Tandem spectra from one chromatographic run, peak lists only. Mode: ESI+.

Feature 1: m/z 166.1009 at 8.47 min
# Ion m/z,rel. int.
83.0645,46
84.0629,8
91.0568,9
103.0584,8
109.0799,7
123.0941,8
124.0922,100
125.0871,16
126.0772,7
136.1022,9
137.1003,8
138.0593,7
148.0894,6
149.0739,5
150.0292,10
166.0988,12

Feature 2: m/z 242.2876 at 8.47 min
# Ion m/z,rel. int.
83.0891,9
85.1043,10
95.0046,9
119.0568,11
129.0510,10
131.0466,7
145.0432,6
159.0522,5
164.1408,13
182.0512,10
188.1424,8
205.1176,11
224.0549,6
242.2869,100

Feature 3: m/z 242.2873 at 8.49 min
# Ion m/z,rel. int.
89.0458,10
113.0166,8
118.0366,8
133.0255,4
140.0490,5
145.0467,19
145.0718,4
158.0983,5
162.0802,6
198.1038,8
210.8907,3
226.2591,6
242.2869,100

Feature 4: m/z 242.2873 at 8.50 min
# Ion m/z,rel. int.
85.0438,5
113.0293,8
121.0753,7
127.0316,5
129.0542,38
134.0228,7
156.0951,5
186.0993,8
199.2250,3
211.1243,10
242.2882,100

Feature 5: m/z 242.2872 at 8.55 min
# Ion m/z,rel. int.
95.0137,12
97.1045,8
107.0664,10
107.0904,9
111.0429,8
112.0785,8
113.0155,5
123.0130,8
129.0535,11
134.1059,3
150.1035,5
161.0792,5
202.1469,8
242.2875,100

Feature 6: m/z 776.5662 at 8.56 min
# Ion m/z,rel. int.
79.0575,9
81.0737,22
83.0894,5
86.0993,22
87.0472,4
91.0573,11
93.0735,13
95.0879,8
107.0917,4
117.0727,5
119.0900,4
125.0028,22
133.1031,8
184.0768,100
185.0780,7
229.1463,4
294.3237,4
295.3239,4
307.3034,7
385.2787,19
386.2781,9
387.2868,5

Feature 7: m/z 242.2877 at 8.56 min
# Ion m/z,rel. int.
82.0546,6
93.0491,8
95.0222,8
110.0766,7
111.0388,8
116.0630,3
118.0626,3
129.0513,16
147.0447,8
157.0601,7
185.0873,6
189.1168,5
201.1196,5
203.1324,4
211.1066,10
216.1295,4
226.1324,4
242.2882,100

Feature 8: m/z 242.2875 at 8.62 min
# Ion m/z,rel. int.
85.1055,17
119.0275,11
127.0324,6
129.0522,7
145.0486,12
146.0733,8
175.8392,11
198.2290,5
201.1198,11
208.0572,12
224.1635,9
225.1441,14
242.2900,100

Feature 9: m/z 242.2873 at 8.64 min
# Ion m/z,rel. int.
84.0864,10
92.0547,8
109.0805,6
113.0205,6
129.0536,8
155.0686,3
168.0613,5
221.0809,4
240.1582,4
242.2884,100

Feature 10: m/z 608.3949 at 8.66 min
# Ion m/z,rel. int.
82.0679,2
86.1004,44
87.0480,3
87.1023,5
98.9876,7
104.1118,4
125.0037,31
125.0395,2
159.0802,2
184.0756,100
185.0781,5
186.0734,2
264.2693,2
425.3264,4
465.3226,2
605.3952,3
608.3918,6

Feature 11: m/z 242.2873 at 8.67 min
# Ion m/z,rel. int.
81.0708,5
84.0850,3
85.1042,5
113.0221,11
119.0314,6
129.0534,18
131.0311,6
145.0431,5
154.0679,5
161.0992,3
184.0912,4
199.0992,4
200.1297,5
224.1310,4
239.2711,2
242.2876,100

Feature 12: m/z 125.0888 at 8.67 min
# Ion m/z,rel. int.
83.0637,100
84.0666,19
87.0699,9
97.0508,9
107.0633,10
108.0597,7
125.0891,92

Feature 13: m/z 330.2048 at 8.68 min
# Ion m/z,rel. int.
83.0636,100
85.0547,13
107.0644,33
120.0850,13
124.0898,79
143.0865,16
148.0925,54
153.0424,8
165.1169,33
172.0898,11
206.1441,21
230.1381,10
231.1206,14
231.1543,13
244.1793,11
310.1734,12
328.2089,18
328.2369,10

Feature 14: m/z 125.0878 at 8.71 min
# Ion m/z,rel. int.
81.0574,14
82.0690,10
83.0634,100
84.0661,34
107.0626,49
108.0624,17

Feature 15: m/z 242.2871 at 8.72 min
# Ion m/z,rel. int.
110.0664,9
113.0193,10
129.0505,21
172.0803,11
187.1030,7
201.1242,10
201.1437,7
205.1197,6
211.1357,8
242.2863,100

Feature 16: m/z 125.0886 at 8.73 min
# Ion m/z,rel. int.
81.0569,13
83.0650,100
84.0484,11
85.0423,11
107.0646,47
108.0689,18
110.0798,14
125.0869,78

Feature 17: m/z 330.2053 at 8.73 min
# Ion m/z,rel. int.
83.0621,43
84.0468,14
107.0620,22
108.0842,6
122.0894,9
124.0900,100
125.0745,8
148.0904,51
149.0954,9
150.0535,8
150.0957,9
161.0973,7
165.1188,51
166.1157,24
190.1065,11
201.1408,7
202.1605,9
202.9063,15
207.1305,40
230.1447,11
240.2697,9
302.1678,6

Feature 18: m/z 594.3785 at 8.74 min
# Ion m/z,rel. int.
86.1002,53
87.1036,5
98.9882,6
125.0018,33
126.0098,4
127.0065,4
143.0123,2
144.9006,3
184.0770,100
185.0782,6
449.3281,2
594.3829,10

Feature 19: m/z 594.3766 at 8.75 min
# Ion m/z,rel. int.
86.0999,42
87.1033,4
98.9882,5
125.0037,32
143.0133,3
149.0998,2
184.0777,100
185.0769,6
411.3123,2
594.3727,10

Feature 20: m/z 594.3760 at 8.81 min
# Ion m/z,rel. int.
81.0729,4
84.0500,2
86.0994,34
87.1020,4
98.9889,6
104.1094,3
112.0902,2
125.0034,46
126.0105,3
143.0147,2
184.0764,100
185.0792,4
496.3446,3

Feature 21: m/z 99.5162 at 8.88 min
# Ion m/z,rel. int.
74.9402,9
79.0013,9
84.0037,8
84.9497,8
88.0067,19
92.9502,7
94.9454,9
97.0138,100
98.0086,8

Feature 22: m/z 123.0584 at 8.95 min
# Ion m/z,rel. int.
76.9583,7
80.0521,70
81.0723,4
83.0632,6
101.9526,9
105.9581,9
106.0353,7
107.0642,10
116.9761,8
123.0583,100

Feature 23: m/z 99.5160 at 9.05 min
# Ion m/z,rel. int.
74.9392,14
75.9390,13
88.0279,20
88.9655,8
89.0043,23
92.9510,26
97.0135,100
98.0108,16

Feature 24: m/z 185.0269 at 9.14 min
# Ion m/z,rel. int.
84.9649,75
100.0160,14
101.9553,21
102.9544,10
102.9736,41
107.0615,16
113.9532,13
114.9686,8
116.9747,100
118.9698,12
119.9591,12
120.9858,13
125.0005,8
127.9799,20
128.9824,15
133.0368,22
134.0125,11
134.9981,22
144.0479,16
162.0084,12
167.0836,13
181.0213,8

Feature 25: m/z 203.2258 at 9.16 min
# Ion m/z,rel. int.
84.0843,100
84.9616,20
85.0882,12
94.9430,12
98.1017,15
107.0664,14
110.9815,12
112.1143,26
113.1180,5
115.0624,13
119.9662,13
129.1339,5
136.9900,14
148.0195,11
150.9366,12
150.9828,13
156.9829,14
163.0368,17
165.0425,12
177.9215,8
178.9627,29
188.0837,10

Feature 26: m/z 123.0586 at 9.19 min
# Ion m/z,rel. int.
80.0528,74
80.9346,5
81.0528,9
96.0499,4
98.9437,4
99.9493,9
106.0313,6
108.0228,6
108.9609,11
113.9672,5
117.9579,5
123.0588,100

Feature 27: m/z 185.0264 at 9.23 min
# Ion m/z,rel. int.
84.9625,100
85.9456,4
89.9412,5
93.0618,10
98.9902,9
101.9546,8
105.0707,5
110.9778,5
114.9579,8
116.9769,45
117.9810,20
118.9516,12
118.9863,9
128.9833,21
138.9541,5
139.9980,7
142.9557,9
155.9832,19
157.9773,9
167.1088,9
183.0202,7

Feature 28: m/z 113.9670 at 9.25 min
# Ion m/z,rel. int.
74.9396,4
90.9510,100
91.0046,7
93.0022,6
100.9462,19
101.9439,4
107.9644,7
108.9617,54
109.9648,6

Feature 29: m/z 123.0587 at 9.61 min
# Ion m/z,rel. int.
78.0386,5
80.0541,54
96.0478,19
97.9947,3
99.9522,4
106.0298,9
117.9609,3
120.9644,3
123.0591,100

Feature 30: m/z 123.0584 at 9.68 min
# Ion m/z,rel. int.
80.0531,100
96.0487,15
106.0297,5
123.0591,89

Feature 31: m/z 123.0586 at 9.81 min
# Ion m/z,rel. int.
78.0360,6
80.0541,44
83.0640,4
95.0866,3
96.0456,10
97.0044,2
105.9574,3
106.0317,4
108.0577,2
123.0590,100

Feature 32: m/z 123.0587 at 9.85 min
# Ion m/z,rel. int.
78.0185,3
78.0370,7
80.0525,82
81.0579,2
96.0501,15
105.0484,7
105.0715,2
106.0328,3
114.0555,3
123.0586,100

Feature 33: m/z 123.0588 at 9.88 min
# Ion m/z,rel. int.
78.0355,6
80.0527,65
95.0621,7
95.0882,6
96.0505,28
97.0522,5
123.0580,100

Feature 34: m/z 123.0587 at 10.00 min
# Ion m/z,rel. int.
78.0371,5
80.0533,87
96.0480,18
123.0584,100

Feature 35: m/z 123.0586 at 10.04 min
# Ion m/z,rel. int.
78.0370,10
80.0523,83
96.0479,6
123.0590,100

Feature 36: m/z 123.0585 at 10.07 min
# Ion m/z,rel. int.
78.0383,9
78.9988,3
79.0416,3
80.0532,97
83.0602,3
84.0447,4
95.0888,2
96.0487,40
96.9996,3
97.0490,3
99.0082,2
106.0320,3
107.0653,2
123.0583,100

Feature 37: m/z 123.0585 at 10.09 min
# Ion m/z,rel. int.
78.0370,12
80.0525,100
81.0495,6
96.0486,26
123.0606,97

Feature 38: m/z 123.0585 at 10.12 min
# Ion m/z,rel. int.
78.0355,15
80.0532,80
99.0049,5
123.0596,100

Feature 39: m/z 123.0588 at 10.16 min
# Ion m/z,rel. int.
78.0369,5
80.0531,72
96.0457,11
123.0593,100

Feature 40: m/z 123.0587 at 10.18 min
# Ion m/z,rel. int.
78.0302,3
80.0533,94
96.0478,24
123.0592,100

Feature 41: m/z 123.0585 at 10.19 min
# Ion m/z,rel. int.
79.0595,12
80.0529,62
93.0736,5
96.0467,4
108.0628,6
123.0592,100

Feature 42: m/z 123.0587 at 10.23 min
# Ion m/z,rel. int.
80.0530,78
95.0610,4
96.0469,14
99.0094,5
123.0579,100

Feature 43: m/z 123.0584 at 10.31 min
# Ion m/z,rel. int.
78.0386,14
80.0539,71
96.0479,7
103.9594,4
106.0326,7
123.0585,100

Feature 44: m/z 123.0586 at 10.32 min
# Ion m/z,rel. int.
80.0533,100
96.0491,16
104.0752,6
123.0579,99

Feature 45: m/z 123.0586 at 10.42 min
# Ion m/z,rel. int.
80.0533,70
81.0511,5
96.0479,10
106.0282,4
123.0583,100

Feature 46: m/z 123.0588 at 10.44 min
# Ion m/z,rel. int.
78.0389,28
80.0522,100
96.0487,9
97.0148,11
106.0346,4
123.0578,90

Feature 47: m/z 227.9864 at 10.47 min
# Ion m/z,rel. int.
90.9524,38
93.0722,16
97.0685,12
100.9390,11
117.9478,13
118.9457,100
131.9803,31
135.9451,14
136.9546,81
137.9590,11
149.9880,16
153.9640,12
154.9711,19
156.9494,19
157.0203,13
159.0157,13
168.9327,27
181.9515,12
188.9270,11
190.9602,11
199.0121,16
200.9135,12

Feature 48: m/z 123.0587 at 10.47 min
# Ion m/z,rel. int.
78.0365,4
80.0530,84
95.0881,4
96.0488,15
97.0098,3
117.0162,2
123.0583,100

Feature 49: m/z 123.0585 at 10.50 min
# Ion m/z,rel. int.
78.0389,10
80.0540,61
96.0486,18
106.0348,7
120.9738,5
123.0577,100

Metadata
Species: Mus musculus
Mass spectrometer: maXis
Preparation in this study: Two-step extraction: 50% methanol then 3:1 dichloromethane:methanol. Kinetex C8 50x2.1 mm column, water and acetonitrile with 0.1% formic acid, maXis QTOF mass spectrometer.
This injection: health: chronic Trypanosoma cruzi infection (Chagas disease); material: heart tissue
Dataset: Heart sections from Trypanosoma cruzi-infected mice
